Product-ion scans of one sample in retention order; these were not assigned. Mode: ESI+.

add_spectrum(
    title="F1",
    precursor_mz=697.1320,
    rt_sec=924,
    peak_list=[(108.0846, 7), (116.0826, 6), (323.0364, 6), (425.2534, 6), (489.3192, 6), (496.8267, 5), (503.3176, 6), (518.6696, 7), (605.4199, 7), (633.4515, 6), (697.1391, 100)]
)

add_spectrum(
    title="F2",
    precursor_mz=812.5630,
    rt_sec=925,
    peak_list=[(214.1369, 55), (389.2628, 86), (391.2367, 53), (445.2852, 53), (550.9325, 39), (557.4735, 82), (629.0672, 39), (664.4260, 49), (683.1235, 100), (730.9467, 37), (766.5034, 43), (776.0186, 84), (784.8705, 43), (791.2305, 39)]
)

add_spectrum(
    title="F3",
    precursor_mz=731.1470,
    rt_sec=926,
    peak_list=[(226.9601, 58), (279.1631, 50), (391.0034, 71), (500.2307, 26), (516.1261, 28), (574.1022, 32), (679.4693, 24), (703.5023, 100), (723.9949, 30)]
)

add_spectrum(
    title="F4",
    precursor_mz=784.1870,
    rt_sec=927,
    peak_list=[(157.1037, 10), (254.0210, 14), (445.8747, 11), (595.9091, 12), (653.9960, 10), (660.9750, 12), (699.0643, 12), (743.6298, 17), (743.9413, 11), (747.4317, 12), (784.1985, 100)]
)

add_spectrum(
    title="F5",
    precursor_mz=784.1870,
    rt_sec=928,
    peak_list=[(138.9224, 6), (240.9821, 9), (291.1257, 9), (395.0446, 6), (437.9547, 6), (489.1795, 8), (513.9971, 11), (569.1477, 6), (641.4315, 7), (711.4904, 43), (742.7750, 12), (742.9699, 8), (748.4937, 6), (754.7685, 16), (784.1831, 100)]
)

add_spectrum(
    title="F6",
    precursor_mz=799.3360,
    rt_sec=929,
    peak_list=[(74.0956, 50), (369.1694, 55), (516.3727, 48), (518.6116, 48), (544.3995, 62), (571.4458, 60), (595.9198, 100), (596.5989, 48), (714.9780, 80), (736.6082, 62), (785.2969, 58)]
)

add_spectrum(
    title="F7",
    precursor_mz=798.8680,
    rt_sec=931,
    peak_list=[(292.0900, 9), (313.0161, 5), (349.1960, 6), (490.4354, 5), (523.2703, 8), (570.4530, 12), (581.3762, 6), (636.5920, 7), (664.1218, 6), (716.9352, 7), (735.7890, 5), (750.5034, 6), (778.5308, 29), (795.2222, 8), (798.8755, 100)]
)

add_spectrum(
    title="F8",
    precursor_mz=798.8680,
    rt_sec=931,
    peak_list=[(81.0199, 6), (232.2124, 7), (312.2706, 10), (381.0904, 6), (425.3118, 6), (617.2465, 10), (653.2706, 10), (667.4388, 7), (712.1240, 10), (726.6309, 6), (750.8200, 6), (771.5126, 7), (798.8766, 100)]
)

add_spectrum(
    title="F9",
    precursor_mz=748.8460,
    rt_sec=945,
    peak_list=[(81.0341, 67), (100.0846, 46), (500.3896, 50), (531.3193, 37), (563.3936, 83), (617.4041, 100), (663.4206, 46), (665.4513, 50), (705.5193, 44), (705.7227, 58), (728.4556, 38)]
)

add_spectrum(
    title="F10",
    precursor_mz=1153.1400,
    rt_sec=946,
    peak_list=[(323.1838, 13), (339.2102, 5), (499.3242, 6), (511.8403, 7), (587.5194, 6), (587.5525, 100), (587.5869, 14), (588.5503, 87), (589.5572, 18), (590.5631, 12), (756.4958, 8), (841.9155, 10), (853.8475, 6), (873.2029, 5), (894.9020, 6), (1086.9607, 5), (1151.4159, 6)]
)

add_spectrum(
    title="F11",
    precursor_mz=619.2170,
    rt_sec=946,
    peak_list=[(223.0760, 27), (231.0960, 27), (239.1499, 84), (421.2375, 49), (578.9112, 31), (583.5269, 35), (584.5253, 24), (597.6551, 100)]
)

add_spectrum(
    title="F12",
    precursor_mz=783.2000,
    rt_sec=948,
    peak_list=[(157.0969, 41), (253.3027, 71), (359.0821, 57), (379.2061, 46), (400.9272, 39), (438.2855, 48), (448.2603, 43), (547.3746, 34), (577.9583, 32), (586.9615, 32), (593.3765, 32), (613.4577, 38), (697.8114, 34), (714.9529, 66), (783.2090, 100)]
)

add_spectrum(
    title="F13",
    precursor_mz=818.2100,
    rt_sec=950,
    peak_list=[(190.9459, 10), (211.0471, 9), (221.0790, 14), (221.0879, 9), (341.0221, 14), (371.0958, 9), (400.9944, 7), (416.0421, 8), (475.0201, 8), (486.0986, 14), (563.0685, 12), (575.3999, 41), (611.0020, 10), (667.4769, 8), (777.3976, 8), (795.8889, 12), (798.2087, 9), (818.2133, 100)]
)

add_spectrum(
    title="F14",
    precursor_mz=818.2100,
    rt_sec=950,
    peak_list=[(85.1036, 14), (135.0825, 23), (219.0600, 13), (231.0975, 13), (340.2350, 37), (355.0717, 30), (355.0847, 14), (416.3309, 14), (435.2711, 12), (547.4789, 13), (617.4113, 12), (642.9820, 17), (818.2130, 100)]
)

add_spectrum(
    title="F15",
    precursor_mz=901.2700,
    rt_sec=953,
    peak_list=[(345.1598, 15), (447.9362, 16), (623.5416, 15), (717.5234, 15), (755.5104, 13), (771.6889, 16), (809.7747, 22), (840.7654, 16), (877.1719, 14), (901.2751, 100)]
)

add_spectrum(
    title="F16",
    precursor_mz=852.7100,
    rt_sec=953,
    peak_list=[(111.1165, 58), (301.1480, 87), (505.3369, 77), (545.3714, 100), (589.8444, 94), (740.9684, 94), (759.4905, 65), (764.7467, 84), (770.9676, 58), (790.5768, 81)]
)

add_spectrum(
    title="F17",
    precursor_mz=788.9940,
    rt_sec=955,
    peak_list=[(409.7747, 100), (442.1133, 53), (552.9097, 43), (560.1799, 38), (601.5013, 47), (668.4285, 40), (675.0102, 79), (748.9538, 47), (749.9139, 49), (769.5298, 60), (773.4870, 53), (774.3344, 55)]
)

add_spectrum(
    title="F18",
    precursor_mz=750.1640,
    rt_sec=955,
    peak_list=[(164.9210, 9), (389.2574, 9), (408.2542, 9), (415.2434, 22), (456.3090, 17), (477.9174, 13), (539.3959, 10), (572.9700, 10), (602.2236, 16), (606.3749, 15), (663.6182, 10), (687.6930, 10), (704.4156, 10), (723.9783, 9), (729.2265, 24), (747.6585, 16), (750.1572, 100)]
)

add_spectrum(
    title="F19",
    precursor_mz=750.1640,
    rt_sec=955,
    peak_list=[(174.9507, 23), (261.0945, 28), (270.9977, 40), (308.2615, 21), (391.2757, 24), (444.7384, 19), (469.2189, 22), (516.7190, 21), (635.7591, 57), (667.8944, 27), (669.0004, 30), (679.4645, 27), (696.4437, 27), (705.5593, 27), (750.1575, 100)]
)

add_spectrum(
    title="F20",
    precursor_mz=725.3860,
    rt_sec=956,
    peak_list=[(116.0838, 4), (173.1152, 5), (221.0226, 4), (580.9919, 5), (593.4008, 4), (685.4358, 100)]
)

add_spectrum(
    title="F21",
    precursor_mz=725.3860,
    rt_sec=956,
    peak_list=[(291.2303, 5), (319.0823, 5), (376.9742, 4), (411.1406, 5), (433.4119, 4), (451.1191, 5), (678.9837, 5), (685.4490, 100)]
)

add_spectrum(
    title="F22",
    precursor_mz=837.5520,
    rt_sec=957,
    peak_list=[(182.1159, 30), (341.3362, 27), (358.0638, 32), (367.2332, 100), (371.1208, 29), (388.1382, 30), (417.0430, 32), (429.3418, 36), (430.4042, 29), (445.2375, 29), (447.2872, 30), (533.0895, 29), (617.3519, 55), (739.5724, 36), (781.0031, 52), (782.5099, 30), (796.9702, 30), (818.1832, 58)]
)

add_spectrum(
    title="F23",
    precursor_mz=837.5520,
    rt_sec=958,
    peak_list=[(269.7216, 12), (283.0574, 12), (359.0699, 7), (507.1011, 7), (561.3040, 7), (581.1179, 7), (674.5308, 7), (809.6041, 12), (811.5388, 7), (815.6594, 8), (837.5511, 100)]
)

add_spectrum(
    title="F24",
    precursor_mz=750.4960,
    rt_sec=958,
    peak_list=[(153.0500, 72), (385.2306, 56), (393.0882, 50), (464.1088, 67), (597.4377, 56), (695.6926, 50), (710.9738, 53), (747.3186, 100)]
)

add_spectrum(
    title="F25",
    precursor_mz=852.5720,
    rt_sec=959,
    peak_list=[(209.0777, 16), (335.2216, 19), (370.2246, 12), (487.3118, 12), (540.4820, 12), (598.1793, 13), (626.9299, 12), (643.0030, 35), (668.4402, 19), (681.1768, 15), (721.4802, 19), (736.5116, 17), (739.2178, 12), (848.1582, 12), (852.5647, 100)]
)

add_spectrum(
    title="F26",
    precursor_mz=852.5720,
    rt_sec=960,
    peak_list=[(115.0674, 4), (180.1071, 4), (229.2302, 6), (308.2413, 4), (463.3246, 4), (488.3308, 6), (507.3243, 4), (536.8130, 4), (565.4714, 4), (614.9515, 8), (712.6558, 6), (798.8907, 4), (824.5497, 4), (839.0475, 9), (852.5767, 100)]
)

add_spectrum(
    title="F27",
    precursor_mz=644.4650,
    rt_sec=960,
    peak_list=[(133.0910, 100), (305.1677, 95), (333.1955, 95), (562.9710, 95), (564.4113, 100), (588.2833, 86)]
)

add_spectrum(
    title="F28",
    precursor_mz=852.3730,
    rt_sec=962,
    peak_list=[(361.2393, 38), (382.0871, 38), (384.1981, 29), (389.2569, 60), (446.3590, 78), (595.5973, 29), (606.2990, 32), (630.3107, 100), (693.8492, 30), (766.6397, 29), (785.6022, 32), (806.7473, 56), (816.5184, 62)]
)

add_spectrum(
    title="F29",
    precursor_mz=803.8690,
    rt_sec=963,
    peak_list=[(341.0232, 10), (465.9451, 5), (531.0243, 6), (549.0554, 9), (652.2671, 9), (722.9467, 5), (729.5851, 5), (731.4473, 7), (734.3457, 8), (736.5474, 6), (741.3882, 9), (781.4949, 6), (782.1880, 5), (803.8762, 100)]
)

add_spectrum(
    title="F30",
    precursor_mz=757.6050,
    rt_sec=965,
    peak_list=[(175.1303, 11), (219.1278, 14), (253.1047, 29), (277.1075, 15), (282.0520, 25), (341.0045, 12), (412.0169, 20), (429.0838, 12), (550.2686, 13), (563.0837, 13), (673.0241, 12), (723.4766, 13), (736.4872, 11), (757.5991, 100)]
)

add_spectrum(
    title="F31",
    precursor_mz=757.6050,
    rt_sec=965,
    peak_list=[(73.0663, 77), (281.0449, 54), (281.0617, 100), (342.0133, 57), (382.0813, 57), (437.8838, 69), (457.4442, 57), (562.3062, 57)]
)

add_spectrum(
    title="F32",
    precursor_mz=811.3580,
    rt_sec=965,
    peak_list=[(225.2671, 33), (299.0889, 36), (304.2292, 29), (328.1698, 19), (340.1825, 19), (347.1385, 20), (511.1259, 20), (573.9556, 21), (600.9218, 18), (655.3920, 24), (699.4937, 30), (704.5372, 18), (721.9775, 45), (770.6287, 31), (789.8803, 32), (802.0490, 100)]
)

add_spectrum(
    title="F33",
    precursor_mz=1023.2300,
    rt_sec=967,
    peak_list=[(274.9232, 5), (391.1997, 5), (470.1455, 7), (507.3307, 5), (530.8441, 5), (553.3616, 5), (686.0010, 5), (720.2368, 7), (765.0582, 6), (794.8881, 7), (837.5864, 5), (920.2880, 6), (976.9302, 5), (982.1456, 5), (989.6944, 6), (1016.2204, 8), (1023.2293, 100)]
)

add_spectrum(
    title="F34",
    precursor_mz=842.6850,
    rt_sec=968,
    peak_list=[(435.8127, 1), (545.3726, 1), (585.8063, 1), (586.4453, 1), (615.1183, 1), (618.3922, 1), (663.7939, 1), (733.2775, 1), (760.9322, 1), (763.8039, 1), (779.6408, 1), (796.4808, 1), (842.6878, 100)]
)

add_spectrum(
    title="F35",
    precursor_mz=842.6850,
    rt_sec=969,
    peak_list=[(152.1081, 1), (208.0370, 1), (292.1804, 1), (549.0745, 1), (581.1762, 1), (598.8682, 1), (610.4393, 1), (670.4390, 1), (706.3133, 1), (712.9080, 1), (719.5084, 2), (765.5220, 1), (786.5170, 1), (797.5945, 1), (800.6693, 1), (828.7266, 1), (839.2673, 1), (842.6856, 100)]
)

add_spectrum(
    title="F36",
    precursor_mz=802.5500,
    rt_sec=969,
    peak_list=[(169.1974, 57), (179.1206, 100), (341.9010, 28), (386.1268, 38), (452.1188, 32), (557.3710, 28), (602.3389, 32), (683.4492, 38), (713.7779, 25), (718.0295, 25), (720.9586, 26), (729.5847, 46), (775.1810, 46), (786.9867, 28), (802.5394, 28)]
)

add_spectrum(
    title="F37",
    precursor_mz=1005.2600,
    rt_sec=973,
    peak_list=[(336.1508, 56), (437.0680, 50), (440.0714, 53), (590.0809, 50), (617.2004, 50), (717.5719, 100), (766.6478, 53), (776.5421, 58), (801.4818, 50), (937.0306, 56)]
)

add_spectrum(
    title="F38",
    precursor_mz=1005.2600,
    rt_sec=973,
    peak_list=[(274.8676, 4), (434.0096, 5), (468.4581, 6), (827.5008, 5), (840.0400, 4), (933.6920, 4), (935.6680, 5), (960.8245, 5), (963.3907, 7), (983.9979, 6), (1005.2563, 100)]
)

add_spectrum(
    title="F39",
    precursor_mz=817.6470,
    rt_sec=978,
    peak_list=[(208.0358, 7), (274.0680, 6), (295.0960, 6), (356.0638, 6), (356.0784, 7), (357.0630, 5), (357.0772, 5), (368.1337, 5), (606.9101, 7), (711.4922, 100), (711.7633, 6), (715.7007, 5), (757.6078, 6)]
)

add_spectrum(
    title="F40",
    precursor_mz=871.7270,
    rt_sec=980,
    peak_list=[(122.0686, 100), (481.8253, 23), (590.3138, 25), (758.5013, 29), (789.9988, 28), (809.1807, 25), (843.2087, 24), (845.6040, 58)]
)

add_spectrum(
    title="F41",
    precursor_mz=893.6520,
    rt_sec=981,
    peak_list=[(355.0779, 65), (449.2327, 68), (455.0610, 87), (477.3236, 100), (513.0243, 58), (575.3256, 65), (697.5177, 58), (711.0693, 65), (737.5057, 81), (737.5473, 68), (793.9283, 58), (812.9751, 68), (837.1638, 68), (858.4993, 61), (858.6825, 81), (867.1125, 97)]
)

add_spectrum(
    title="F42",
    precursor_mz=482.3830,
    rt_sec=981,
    peak_list=[(74.0977, 8), (89.0585, 7), (133.0848, 10), (159.0764, 5), (177.1118, 5), (204.0758, 20), (231.1062, 6), (235.0769, 5), (245.1179, 5), (283.1667, 5), (315.1561, 18), (343.0192, 5), (357.1468, 5), (433.7171, 5), (441.2939, 100), (442.3040, 22)]
)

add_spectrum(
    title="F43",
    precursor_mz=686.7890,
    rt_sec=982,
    peak_list=[(233.1111, 8), (245.0801, 28), (486.2824, 18), (509.8322, 8), (547.4832, 9), (563.1895, 10), (670.4310, 11), (686.7936, 100)]
)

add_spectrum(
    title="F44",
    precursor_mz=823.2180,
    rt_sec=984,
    peak_list=[(245.1194, 8), (291.3327, 7), (368.9230, 13), (441.0955, 7), (491.3011, 10), (525.3765, 8), (551.5287, 16), (778.3782, 7), (782.9782, 9), (790.0777, 7), (793.5081, 7), (810.2162, 19), (823.2064, 100)]
)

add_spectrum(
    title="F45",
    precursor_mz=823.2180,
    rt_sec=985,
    peak_list=[(303.1087, 4), (455.4973, 4), (501.9806, 5), (589.3960, 5), (674.4373, 5), (715.9702, 4), (739.5323, 4), (749.5501, 6), (757.7548, 4), (819.4166, 4), (823.2253, 100)]
)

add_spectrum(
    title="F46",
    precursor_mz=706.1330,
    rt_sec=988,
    peak_list=[(215.0669, 39), (235.1156, 26), (278.2254, 53), (324.1402, 26), (505.3327, 26), (560.4793, 34), (565.2917, 76), (607.4141, 53), (612.9549, 89), (615.4235, 26), (655.7586, 100), (664.4877, 59), (671.5778, 26), (694.6450, 34), (703.2341, 29)]
)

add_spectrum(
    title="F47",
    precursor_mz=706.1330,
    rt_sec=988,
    peak_list=[(96.0524, 3), (140.0635, 4), (187.1160, 3), (340.0446, 3), (465.0258, 3), (485.4767, 3), (485.9593, 3), (516.3564, 3), (626.4136, 3), (663.5115, 3), (664.4653, 3), (684.4986, 3), (690.3727, 3), (706.1435, 100)]
)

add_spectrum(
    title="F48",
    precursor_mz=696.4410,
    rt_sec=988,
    peak_list=[(226.9516, 43), (349.0619, 68), (354.8703, 43), (357.2129, 75), (393.0078, 100), (424.9292, 43), (458.9490, 43), (459.2824, 48), (493.2719, 55), (563.0696, 41), (577.5123, 41), (585.3287, 43), (642.4274, 64), (660.5007, 45), (682.4094, 73)]
)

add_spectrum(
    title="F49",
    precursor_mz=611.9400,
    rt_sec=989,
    peak_list=[(305.1678, 76), (311.0920, 100), (406.4735, 83), (470.9991, 90), (486.1626, 97), (522.0727, 72)]
)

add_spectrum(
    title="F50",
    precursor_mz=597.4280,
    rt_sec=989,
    peak_list=[(82.9493, 81), (107.9694, 68), (158.9615, 61), (226.9495, 58), (326.9103, 77), (330.2580, 81), (367.1034, 58), (488.9537, 100), (552.3160, 61), (583.1252, 65), (586.3503, 58)]
)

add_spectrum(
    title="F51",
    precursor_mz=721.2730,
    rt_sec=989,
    peak_list=[(229.1391, 19), (283.0508, 39), (291.9500, 24), (324.9413, 18), (363.0036, 23), (415.0009, 18), (450.9124, 21), (518.9735, 34), (537.4775, 20), (588.9121, 28), (639.5522, 20), (678.6711, 19), (693.6990, 19), (706.9734, 24), (707.2267, 26), (707.4774, 100), (707.8315, 26), (721.2625, 89)]
)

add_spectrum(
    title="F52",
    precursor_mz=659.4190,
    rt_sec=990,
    peak_list=[(151.1541, 30), (200.9503, 21), (319.9289, 21), (322.7800, 23), (354.0138, 25), (371.8976, 19), (410.9222, 27), (417.2267, 18), (474.2658, 20), (491.2815, 20), (500.2986, 54), (609.1576, 46), (619.5117, 20), (659.4218, 100)]
)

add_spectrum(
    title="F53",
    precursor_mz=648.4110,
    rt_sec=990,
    peak_list=[(216.9266, 69), (313.0944, 62), (341.0273, 86), (381.0877, 69), (383.0998, 100), (427.8880, 72), (551.3596, 62), (611.4355, 72)]
)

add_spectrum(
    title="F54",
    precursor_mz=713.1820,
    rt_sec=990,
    peak_list=[(246.9433, 6), (367.0338, 6), (371.2319, 10), (397.9179, 9), (404.9673, 6), (422.1060, 22), (442.2978, 12), (544.2914, 6), (555.0403, 6), (570.6099, 7), (616.4687, 6), (630.9758, 6), (691.4689, 11), (696.2183, 17), (696.4550, 26), (696.7145, 7), (702.6404, 10), (713.1820, 100)]
)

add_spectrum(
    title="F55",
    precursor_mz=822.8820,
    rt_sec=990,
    peak_list=[(158.9672, 16), (287.1404, 19), (355.0387, 14), (430.8995, 14), (430.9138, 15), (467.1989, 16), (468.9461, 16), (499.0009, 26), (504.9963, 19), (511.8888, 16), (540.0245, 17), (550.9214, 22), (621.1507, 16), (764.3589, 19), (790.0644, 17), (822.8729, 100)]
)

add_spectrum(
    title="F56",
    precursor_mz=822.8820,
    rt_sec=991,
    peak_list=[(226.9522, 63), (244.9555, 68), (398.9545, 68), (411.1187, 50), (414.8925, 58), (430.9225, 90), (500.9470, 53), (567.9086, 50), (641.0947, 58), (654.4229, 70), (669.9429, 70), (682.7303, 55), (706.4714, 100), (707.4671, 63), (720.2331, 95), (734.0546, 58), (791.2803, 68), (801.5388, 53)]
)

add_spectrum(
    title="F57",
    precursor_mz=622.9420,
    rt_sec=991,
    peak_list=[(216.9262, 28), (220.1393, 33), (226.9516, 31), (282.9832, 30), (303.1432, 36), (352.8998, 100), (367.0672, 31), (549.4612, 44), (550.3574, 59), (583.6995, 55)]
)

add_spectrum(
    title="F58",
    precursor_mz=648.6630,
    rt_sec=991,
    peak_list=[(159.9648, 83), (235.1198, 39), (257.1618, 100), (276.0999, 76), (613.5791, 46), (626.1182, 39), (635.0173, 43)]
)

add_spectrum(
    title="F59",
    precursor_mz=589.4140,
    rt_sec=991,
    peak_list=[(319.1493, 100), (319.2158, 82), (460.3770, 91), (584.1321, 91)]
)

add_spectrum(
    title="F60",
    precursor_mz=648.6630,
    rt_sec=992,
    peak_list=[(226.9530, 6), (409.1480, 5), (566.9668, 4), (567.4378, 4), (592.4445, 22), (636.8264, 7), (636.9677, 5), (640.7957, 4), (648.6720, 100)]
)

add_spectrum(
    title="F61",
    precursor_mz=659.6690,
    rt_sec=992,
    peak_list=[(158.9719, 37), (389.0004, 37), (456.9462, 55), (492.2612, 43), (510.2190, 55), (551.9683, 59), (578.9777, 39), (621.4844, 55), (626.9244, 100), (646.0177, 49)]
)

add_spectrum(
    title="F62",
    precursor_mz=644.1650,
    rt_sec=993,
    peak_list=[(220.9356, 5), (268.0745, 5), (304.8968, 7), (309.0880, 17), (311.0887, 6), (356.9919, 15), (398.0192, 100), (398.0325, 41), (399.0269, 11), (399.0380, 4), (400.0141, 8), (521.1040, 35), (522.1086, 6)]
)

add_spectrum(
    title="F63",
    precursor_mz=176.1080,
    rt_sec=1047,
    peak_list=[(55.9372, 18), (71.9244, 5), (71.9316, 29), (72.9374, 100), (72.9872, 18), (72.9929, 13), (79.0051, 7), (89.9412, 17), (96.9581, 8), (96.9682, 6), (100.9329, 7), (116.9251, 10), (116.9752, 21), (116.9857, 20), (117.9285, 11), (117.9378, 31), (117.9463, 8), (140.9636, 9)]
)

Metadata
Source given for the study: cover crops
Preparation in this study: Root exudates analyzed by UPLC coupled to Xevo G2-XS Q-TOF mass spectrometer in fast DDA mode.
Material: root exudate
Project: CoverCrop RootExudates LCMS/MS DDA
